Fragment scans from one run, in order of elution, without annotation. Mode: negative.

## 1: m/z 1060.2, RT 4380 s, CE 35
809.3(999), 810.2(624)

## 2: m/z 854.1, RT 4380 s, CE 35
558.1(474), 559.2(356), 603.1(783), 808.6(99), 809.2(999), 810.3(42)

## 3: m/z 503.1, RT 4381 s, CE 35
251.2(999), 252.0(755), 252.7(26), 339.8(39), 374.4(38), 382.5(22), 413.4(24), 424.5(23), 435.6(39), 436.9(38), 444.1(27), 457.2(51), 458.1(152), 459.1(24), 468.3(67), 472.5(49), 486.4(109), 487.3(25)

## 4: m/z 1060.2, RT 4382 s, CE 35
809.2(999), 810.3(518)

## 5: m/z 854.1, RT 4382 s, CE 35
557.4(28), 558.2(431), 559.2(329), 603.1(783), 809.2(999), 810.3(30)

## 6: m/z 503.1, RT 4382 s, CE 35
167.0(27), 251.1(920), 252.1(999), 357.9(53), 440.4(49), 448.5(35), 456.9(239), 458.3(121), 460.1(35), 464.7(27), 468.4(92), 475.9(47), 485.3(24), 486.3(62), 486.9(38), 489.3(23)

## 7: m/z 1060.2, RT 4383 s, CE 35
809.2(276), 810.3(999), 811.2(536)

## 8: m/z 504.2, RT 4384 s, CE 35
251.1(999), 252.0(723), 294.3(42), 325.2(24), 329.3(78), 356.2(49), 360.2(29), 378.3(48), 436.0(184), 441.3(49), 442.5(26), 457.7(92), 459.3(57), 460.0(45), 461.5(28), 477.4(34), 485.3(114), 486.0(114)

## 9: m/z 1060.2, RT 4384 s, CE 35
809.4(424), 810.3(999), 811.2(321)

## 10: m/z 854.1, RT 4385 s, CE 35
558.2(473), 559.2(480), 560.2(139), 603.1(919), 604.1(317), 809.3(999), 810.2(613), 811.3(20)

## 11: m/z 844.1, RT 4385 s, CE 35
593.2(513), 594.2(999), 595.1(948)

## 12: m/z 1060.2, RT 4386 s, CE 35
809.2(290), 810.2(999), 811.3(381)

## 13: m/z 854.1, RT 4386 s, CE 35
558.2(495), 559.2(454), 560.2(175), 603.1(867), 604.2(301), 809.3(999), 810.3(545)

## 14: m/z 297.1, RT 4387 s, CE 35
92.7(54), 183.1(136), 184.0(99), 209.2(49), 225.3(44), 235.2(129), 237.3(54), 251.2(344), 252.6(176), 253.3(999), 255.4(60), 261.3(57), 268.5(150), 278.2(83), 279.2(585), 281.0(86), 282.5(49), 297.4(56)

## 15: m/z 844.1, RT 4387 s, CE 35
593.2(458), 594.2(999), 595.2(836)

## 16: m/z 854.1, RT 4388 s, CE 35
558.2(476), 559.2(527), 560.2(147), 603.1(906), 604.2(305), 809.2(999), 810.2(624)

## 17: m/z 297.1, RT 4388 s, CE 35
98.9(53), 126.1(142), 182.9(58), 184.0(45), 198.4(112), 202.9(27), 225.2(47), 233.2(156), 235.5(86), 237.9(58), 251.2(240), 253.4(999), 255.1(84), 267.0(64), 269.0(46), 278.4(100), 279.3(821), 281.1(343)

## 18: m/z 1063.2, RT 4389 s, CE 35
809.3(111), 810.2(546), 811.2(999), 812.3(410)

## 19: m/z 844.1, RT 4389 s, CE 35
593.1(999), 594.2(345)

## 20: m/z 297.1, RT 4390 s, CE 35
171.3(39), 182.9(120), 184.1(44), 198.0(82), 212.3(57), 213.1(54), 215.0(38), 222.7(95), 225.1(33), 233.2(44), 235.3(97), 251.2(331), 252.2(74), 253.3(570), 261.4(73), 268.3(35), 279.2(999), 280.0(33)

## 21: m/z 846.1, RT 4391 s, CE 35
593.2(444), 594.2(969), 595.2(999)

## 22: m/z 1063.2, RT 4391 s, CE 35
809.5(170), 810.3(519), 811.2(999), 812.3(304)

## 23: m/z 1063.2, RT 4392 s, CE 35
809.4(170), 810.4(667), 811.3(999), 812.3(348)

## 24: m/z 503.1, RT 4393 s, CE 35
251.2(999), 252.2(948), 253.2(793), 256.3(127), 385.0(50), 388.9(72), 390.5(64), 395.5(111), 437.1(75), 442.4(130), 459.1(183), 461.6(71), 462.3(67), 464.2(80), 467.1(59), 468.5(121), 469.3(141), 487.0(63)

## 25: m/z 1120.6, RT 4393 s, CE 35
614.2(421), 700.5(249), 811.4(999), 868.4(630), 869.8(631), 937.5(268), 973.8(164), 1006.4(584), 1095.5(163)

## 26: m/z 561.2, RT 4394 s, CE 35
251.2(550), 253.1(696), 309.3(599), 311.1(295), 361.4(226), 397.2(249), 419.5(226), 434.6(891), 465.1(346), 476.8(391), 486.7(320), 502.7(331), 512.9(317), 515.3(522), 525.0(312), 537.8(595), 544.0(256), 559.2(999)

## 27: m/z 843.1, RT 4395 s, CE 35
593.1(999), 594.2(353)

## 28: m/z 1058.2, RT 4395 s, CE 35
805.3(24), 807.2(999)

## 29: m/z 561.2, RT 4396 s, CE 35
251.0(379), 252.1(300), 291.2(434), 309.2(306), 311.2(283), 349.4(382), 423.6(265), 467.4(227), 468.3(240), 485.3(235), 488.5(382), 515.3(999), 516.3(233), 517.1(378), 523.6(395), 543.1(783), 552.1(317), 559.3(474)

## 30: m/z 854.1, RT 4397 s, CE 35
558.2(133), 559.2(410), 560.2(287), 561.1(44), 603.1(280), 604.1(665), 605.2(126), 810.3(999), 811.3(359)

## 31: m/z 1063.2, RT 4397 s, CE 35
809.2(100), 810.2(508), 811.2(999), 812.2(462)

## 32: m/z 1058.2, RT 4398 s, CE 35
807.2(999)

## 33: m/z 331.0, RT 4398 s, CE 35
181.1(69), 226.6(29), 235.0(83), 254.8(25), 269.1(84), 271.3(21), 284.2(23), 287.2(31), 311.1(24), 312.3(61), 313.3(999), 314.3(43)

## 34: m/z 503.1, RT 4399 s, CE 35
251.1(999)

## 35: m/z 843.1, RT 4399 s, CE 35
593.1(999)

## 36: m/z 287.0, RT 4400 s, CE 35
251.1(999), 269.3(25)

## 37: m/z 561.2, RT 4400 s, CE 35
251.1(527), 265.1(358), 283.2(239), 291.0(371), 311.1(314), 453.4(370), 457.4(290), 465.4(268), 473.2(275), 515.4(280), 516.6(579), 518.0(306), 543.1(351), 545.2(256), 552.3(999), 553.1(373), 558.3(341), 559.2(562)

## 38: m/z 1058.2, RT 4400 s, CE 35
807.2(999)

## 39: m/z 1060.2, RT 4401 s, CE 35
809.2(999)

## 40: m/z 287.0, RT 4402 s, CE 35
251.1(999), 269.2(31)

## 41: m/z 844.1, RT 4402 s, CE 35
593.2(999)

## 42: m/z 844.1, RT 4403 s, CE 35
593.2(475), 594.2(999), 595.1(960)

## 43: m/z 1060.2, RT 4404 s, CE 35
809.2(999)

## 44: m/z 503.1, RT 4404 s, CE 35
251.1(999), 356.1(51), 457.2(24)

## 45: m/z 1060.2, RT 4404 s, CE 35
809.2(999), 810.2(537)

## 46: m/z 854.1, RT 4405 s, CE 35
557.6(33), 558.2(378), 559.2(302), 603.0(776), 809.2(999), 810.3(43)

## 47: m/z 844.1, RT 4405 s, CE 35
593.1(999)

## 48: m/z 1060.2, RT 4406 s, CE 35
809.2(999)

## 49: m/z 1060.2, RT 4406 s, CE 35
809.2(999), 810.2(548)

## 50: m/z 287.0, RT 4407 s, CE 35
251.1(999), 269.3(48)

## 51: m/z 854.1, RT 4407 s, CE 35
558.2(400), 559.2(264), 603.0(762), 809.2(999), 810.3(37)

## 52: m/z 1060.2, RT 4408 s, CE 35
809.2(999), 810.2(775)

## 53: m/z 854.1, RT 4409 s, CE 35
558.2(433), 559.2(267), 603.1(702), 809.2(999), 810.2(34)

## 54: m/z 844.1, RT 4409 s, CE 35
593.2(999), 594.2(358)

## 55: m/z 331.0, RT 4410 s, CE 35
119.1(28), 181.0(61), 191.1(36), 228.5(24), 235.0(74), 245.0(38), 247.1(24), 253.2(58), 261.1(30), 269.2(28), 285.3(66), 287.1(39), 295.3(39), 297.4(24), 301.1(27), 312.2(61), 313.3(999), 315.3(49)

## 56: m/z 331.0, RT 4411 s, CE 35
116.1(26), 180.9(40), 199.4(24), 217.1(31), 223.0(25), 235.0(45), 269.3(58), 271.3(33), 285.3(35), 286.6(33), 293.0(27), 312.4(159), 313.4(999), 314.4(34), 315.3(39)

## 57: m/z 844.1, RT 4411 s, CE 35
593.2(999), 594.2(301)

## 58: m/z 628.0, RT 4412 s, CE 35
376.5(42), 377.1(999), 581.7(20)

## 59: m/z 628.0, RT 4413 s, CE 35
377.0(999)

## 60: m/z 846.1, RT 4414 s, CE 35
533.9(47), 575.9(31), 593.1(316), 594.2(953), 595.2(999), 782.1(20), 786.3(25), 791.5(22), 809.7(24), 840.8(39)

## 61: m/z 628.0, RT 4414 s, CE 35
377.0(182), 378.0(294), 379.0(999), 379.9(25), 584.0(50), 585.3(28), 611.4(21), 612.4(27), 620.6(29), 623.1(21)

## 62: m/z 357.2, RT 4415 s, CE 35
187.0(21), 211.1(20), 213.2(30), 243.2(20), 263.4(22), 271.2(21), 285.2(23), 297.3(21), 299.2(33), 311.1(47), 313.0(53), 321.9(25), 323.3(101), 339.3(999), 341.2(154)

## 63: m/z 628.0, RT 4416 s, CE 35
251.2(27), 377.0(999), 581.6(49), 609.7(35)

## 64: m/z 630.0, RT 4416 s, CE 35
251.0(44), 377.1(206), 378.2(392), 379.0(999), 392.1(32), 506.7(24), 523.0(35), 530.3(21), 583.3(34), 611.9(90)

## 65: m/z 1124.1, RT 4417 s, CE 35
619.0(672), 796.5(124), 956.3(999), 1087.3(479)

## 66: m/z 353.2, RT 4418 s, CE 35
227.1(43), 239.2(20), 241.2(26), 251.3(22), 257.1(32), 259.3(133), 271.1(20), 309.1(120), 310.8(21), 316.1(22), 317.4(20), 319.2(53), 321.2(26), 335.3(999), 336.8(107), 337.5(181)

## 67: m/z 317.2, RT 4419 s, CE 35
299.2(999), 301.4(31)

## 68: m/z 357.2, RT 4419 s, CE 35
273.3(25), 285.3(22), 301.4(26), 311.0(49), 313.2(55), 323.3(103), 325.3(21), 339.3(999), 341.3(102)

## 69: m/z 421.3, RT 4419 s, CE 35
181.4(317), 227.2(105), 228.9(139), 291.3(122), 303.3(54), 325.3(999), 336.6(132), 339.1(627), 349.5(80), 353.3(251), 357.2(153), 357.9(212), 375.0(88), 377.3(170), 379.1(86), 393.2(98), 403.2(280), 421.0(194)

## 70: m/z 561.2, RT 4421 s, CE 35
195.1(154), 259.0(149), 310.0(130), 431.4(121), 451.2(76), 465.1(81), 469.7(53), 498.0(75), 498.9(88), 505.0(223), 515.2(999), 516.9(176), 518.3(125), 525.2(377), 526.4(64), 543.2(141), 544.1(345), 546.1(160)

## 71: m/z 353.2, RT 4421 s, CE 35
183.1(22), 241.5(27), 243.4(27), 259.3(84), 279.3(24), 280.8(23), 297.3(23), 307.4(46), 309.2(222), 309.9(26), 311.2(23), 317.3(40), 334.8(130), 335.4(999), 337.2(218)

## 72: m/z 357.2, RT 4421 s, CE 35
201.3(25), 213.1(30), 243.3(24), 255.1(22), 263.4(27), 285.3(29), 295.3(34), 297.4(51), 299.1(36), 311.1(39), 313.1(31), 321.7(39), 323.3(60), 339.3(999), 341.3(150)

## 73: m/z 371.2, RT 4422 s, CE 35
227.0(21), 243.2(24), 277.4(21), 315.2(33), 325.2(49), 327.1(52), 335.3(60), 339.3(26), 341.4(26), 353.3(999), 355.5(37)

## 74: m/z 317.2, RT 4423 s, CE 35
299.2(999), 301.3(29)

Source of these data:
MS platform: LTQ-FT (Thermo Fisher Scientific)
This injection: a blank or control run
Dataset: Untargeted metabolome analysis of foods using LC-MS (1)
